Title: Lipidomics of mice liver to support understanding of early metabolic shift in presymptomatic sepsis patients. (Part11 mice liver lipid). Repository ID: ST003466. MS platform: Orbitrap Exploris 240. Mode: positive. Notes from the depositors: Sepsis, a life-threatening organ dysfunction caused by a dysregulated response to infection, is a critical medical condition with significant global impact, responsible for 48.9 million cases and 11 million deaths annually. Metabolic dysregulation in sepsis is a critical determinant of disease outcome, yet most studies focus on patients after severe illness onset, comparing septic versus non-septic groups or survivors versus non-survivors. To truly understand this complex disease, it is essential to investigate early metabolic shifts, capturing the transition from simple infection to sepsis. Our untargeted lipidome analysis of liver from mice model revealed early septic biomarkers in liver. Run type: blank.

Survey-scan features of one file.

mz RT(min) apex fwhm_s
726.533 18.43 6.9e4 14
557.348 18.43 6.3e4 26
920.558 18.43 5.6e4 5
692.837 18.43 5.2e4 11
568.348 18.43 5.1e4 13
864.635 18.43 4.6e4 5
682.180 18.44 1.2e5 43
965.713 18.44 6.5e4 54
584.438 18.44 6.4e4 28
541.450 18.44 5.7e4 7
487.393 18.45 9.6e4 142
770.566 18.45 8.6e4 7
478.844 18.45 7.0e4 49
718.531 18.45 6.9e4 9
557.445 18.45 6.3e4 7
647.458 18.45 4.9e4 5
663.166 18.46 7.3e4 34
956.709 18.46 6.9e4 28
691.507 18.46 6.9e4 13
783.575 18.46 5.5e4 12
765.061 18.46 5.4e4 15
675.508 18.46 5.4e4 4
615.454 18.46 5.3e4 19
459.362 18.47 1.2e5 139
740.882 18.47 6.4e4 5
784.573 18.47 5.8e4 14
983.714 18.47 4.9e4 7
744.549 18.47 4.8e4 7
520.395 18.47 4.6e4 5
818.276 18.48 6.1e4 28
905.661 18.48 5.9e4 4
379.917 18.48 4.6e4 17
749.549 18.49 9.2e4 90
767.562 18.49 9.0e4 5
674.504 18.49 7.5e4 46
789.077 18.49 6.1e4 7
585.444 18.50 6.4e4 13
809.593 18.50 5.4e4 5
775.067 18.51 6.6e4 11
305.303 18.51 5.3e4 19
847.618 18.53 1.0e5 17
895.333 18.53 6.5e4 22
914.012 18.53 5.2e4 4
559.425 18.53 4.8e4 14
894.662 18.54 8.3e4 27
628.464 18.54 7.6e4 134
953.375 18.54 6.5e4 5
705.520 18.54 6.4e4 28
718.532 18.54 5.3e4 7
717.522 18.54 5.2e4 7
488.396 18.54 4.6e4 9
516.374 18.54 4.5e4 9
875.986 18.55 7.6e4 32
413.885 18.55 6.2e4 26
352.247 18.55 5.2e4 13
698.518 18.55 5.1e4 7
711.398 18.56 7.9e4 182
861.633 18.56 6.7e4 13
756.557 18.56 5.4e4 3
1159.357 18.56 5.4e4 6
520.395 18.56 4.8e4 5
908.552 18.57 9.1e4 232
760.057 18.57 8.4e4 16
762.561 18.57 8.1e4 22
830.610 18.57 7.1e4 10
757.556 18.57 6.1e4 10
934.682 18.57 5.7e4 15
769.897 18.57 5.1e4 5
473.377 18.58 1.6e5 132
779.583 18.58 8.5e4 10
770.564 18.58 7.7e4 8
808.591 18.58 6.1e4 11
821.604 18.58 5.8e4 7
309.227 18.58 5.7e4 48
672.527 18.58 5.3e4 33
788.682 18.58 5.2e4 5
1101.815 18.59 6.1e4 7
491.309 18.59 5.7e4 11
806.595 18.59 5.5e4 3
494.442 18.59 5.2e4 18
725.531 18.59 5.1e4 4
427.846 18.59 4.6e4 5
553.408 18.60 9.1e4 220
536.166 18.60 6.5e4 147
788.579 18.60 5.9e4 14
464.431 18.60 4.9e4 32
291.253 18.60 4.9e4 6
854.625 18.61 5.2e4 5
498.364 18.61 5.1e4 7
372.184 18.61 4.6e4 5
726.533 18.62 8.5e4 13
573.359 18.62 6.1e4 26
658.477 18.62 6.0e4 6
587.868 18.62 5.8e4 24
675.759 18.62 5.3e4 8
740.885 18.62 5.2e4 5
573.853 18.62 5.2e4 13
716.521 18.64 1.2e5 49
775.689 18.64 7.4e4 10
769.566 18.64 7.3e4 5
